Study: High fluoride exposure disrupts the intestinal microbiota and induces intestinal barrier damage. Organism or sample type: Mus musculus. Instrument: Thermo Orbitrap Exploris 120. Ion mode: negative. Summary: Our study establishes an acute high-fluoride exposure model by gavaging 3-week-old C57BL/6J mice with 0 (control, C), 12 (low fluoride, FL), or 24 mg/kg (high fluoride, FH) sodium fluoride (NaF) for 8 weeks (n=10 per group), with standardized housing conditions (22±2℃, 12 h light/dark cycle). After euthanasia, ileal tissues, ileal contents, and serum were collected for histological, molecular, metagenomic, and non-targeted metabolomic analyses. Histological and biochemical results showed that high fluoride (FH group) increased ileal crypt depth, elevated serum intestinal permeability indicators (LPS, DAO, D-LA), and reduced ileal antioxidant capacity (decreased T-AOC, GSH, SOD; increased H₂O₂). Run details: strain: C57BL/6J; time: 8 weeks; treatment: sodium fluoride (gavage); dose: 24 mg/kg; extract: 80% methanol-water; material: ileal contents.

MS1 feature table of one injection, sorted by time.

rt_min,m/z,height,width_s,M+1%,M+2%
3.96,303.606,6.8e5,4,-,-
3.97,515.325,1.3e6,2,-,-
3.97,690.309,7.8e5,1,-,-
3.97,662.215,5.8e5,3,-,-
3.97,305.124,5.2e5,3,-,-
3.97,204.066,2.9e6,2,-,-
3.97,117.019,7.7e5,14,-,-
3.97,128.010,5.0e5,24,-,-
3.97,347.242,4.9e5,1,-,-
3.97,545.278,4.8e5,3,-,-
3.98,273.170,1.2e6,3,-,-
3.98,727.374,6.0e5,3,-,-
3.98,257.819,4.6e5,3,-,-
3.98,344.215,8.6e5,5,-,-
3.98,234.056,4.9e5,6,-,-
3.98,815.391,8.9e5,6,-,-
3.98,112.985,7.4e5,3,-,-
3.98,391.178,6.8e5,2,-,-
3.99,515.246,3.1e6,6,-,-
3.99,389.162,1.3e6,6,-,-
3.99,436.237,1.3e6,4,-,-
3.99,128.823,1.0e6,1,-,-
3.99,583.273,9.4e5,6,-,-
3.99,128.569,1.0e6,6,-,-
3.99,268.155,9.0e5,2,-,-
3.99,345.227,8.6e5,2,-,-
4.00,221.085,1.2e6,5,-,-
4.00,128.697,5.2e5,3,-,-
4.00,365.080,1.6e6,4,-,-
4.01,630.330,1.1e6,3,-,-
4.01,128.822,1.0e6,1,-,-
4.01,286.603,8.8e5,6,-,-
4.01,515.337,3.1e6,7,-,-
4.01,614.208,1.2e6,5,-,-
4.01,617.281,7.4e5,6,-,-
4.01,662.214,6.0e5,5,-,-
4.01,75.260,5.2e5,1,-,-
4.02,87.009,2.2e6,78,-,-
4.02,514.587,1.9e6,3,-,-
4.02,75.149,1.4e6,3,-,-
4.02,513.966,1.3e6,1,-,-
4.02,590.209,1.2e6,7,-,-
4.02,405.158,1.0e6,6,-,-
4.02,319.121,6.7e5,8,-,-
4.02,858.502,5.1e5,4,-,-
4.02,394.225,1.2e6,3,-,-
4.02,542.279,8.6e5,4,-,-
4.02,128.823,7.9e5,2,-,-
4.02,675.124,5.5e5,2,-,-
4.02,297.615,4.9e5,1,-,-
4.03,515.325,2.0e6,4,-,-
4.03,295.598,1.2e6,4,-,-
4.03,233.085,8.8e5,3,-,-
4.03,582.272,1.9e6,8,-,-
4.03,369.191,1.3e6,2,-,-
4.03,237.113,7.2e5,2,-,-
4.03,591.212,5.2e5,4,-,-
4.04,327.217,7.4e5,3,-,-
4.04,239.128,6.8e5,2,-,-
4.04,367.175,5.3e5,2,-,-
4.04,836.333,2.2e6,3,52,-
4.04,164.836,5.5e5,8,-,-
4.05,547.293,3.1e6,4,26,-
4.05,259.064,1.4e6,3,-,-
4.05,924.465,6.0e5,1,-,-
4.05,852.328,5.9e5,4,-,-
4.05,570.310,5.5e5,3,-,-
4.05,676.298,5.1e5,1,-,-
4.05,493.302,5.1e5,2,-,-
4.05,343.175,1.0e6,2,-,-
4.05,643.337,8.4e5,2,-,-
4.05,416.264,7.2e5,4,-,-
4.05,881.391,5.2e5,3,-,-
4.05,333.640,4.6e5,5,-,-
4.05,866.344,4.2e5,3,-,-
4.06,409.176,1.1e6,3,-,-
4.06,389.180,9.0e5,2,-,-
4.06,388.269,8.3e5,4,-,-
4.06,201.022,7.0e5,2,-,-
4.06,335.002,4.2e5,2,-,-
4.06,364.020,4.0e5,3,-,-
4.07,653.338,3.3e6,3,33,-
4.07,215.503,4.8e5,6,-,-
4.07,526.247,1.3e6,4,35,-
4.07,547.385,1.3e6,3,32,-
4.07,864.291,1.0e6,4,-,-
4.07,543.281,7.1e5,2,-,-
4.07,392.156,5.1e5,3,-,-
4.07,360.147,3.7e5,5,-,-
4.08,448.237,2.8e6,5,27,-
4.08,485.192,2.7e6,2,32,-
4.08,243.123,1.9e6,2,-,-
4.08,521.322,1.2e6,2,-,-
4.08,761.237,8.2e5,2,71,-
4.08,952.462,5.8e5,3,-,-
4.08,973.565,4.8e5,3,-,-
4.08,580.254,4.7e5,6,-,-
4.08,957.504,4.2e5,2,-,-
4.08,542.315,3.7e5,2,-,-
4.08,789.195,1.9e6,2,42,-
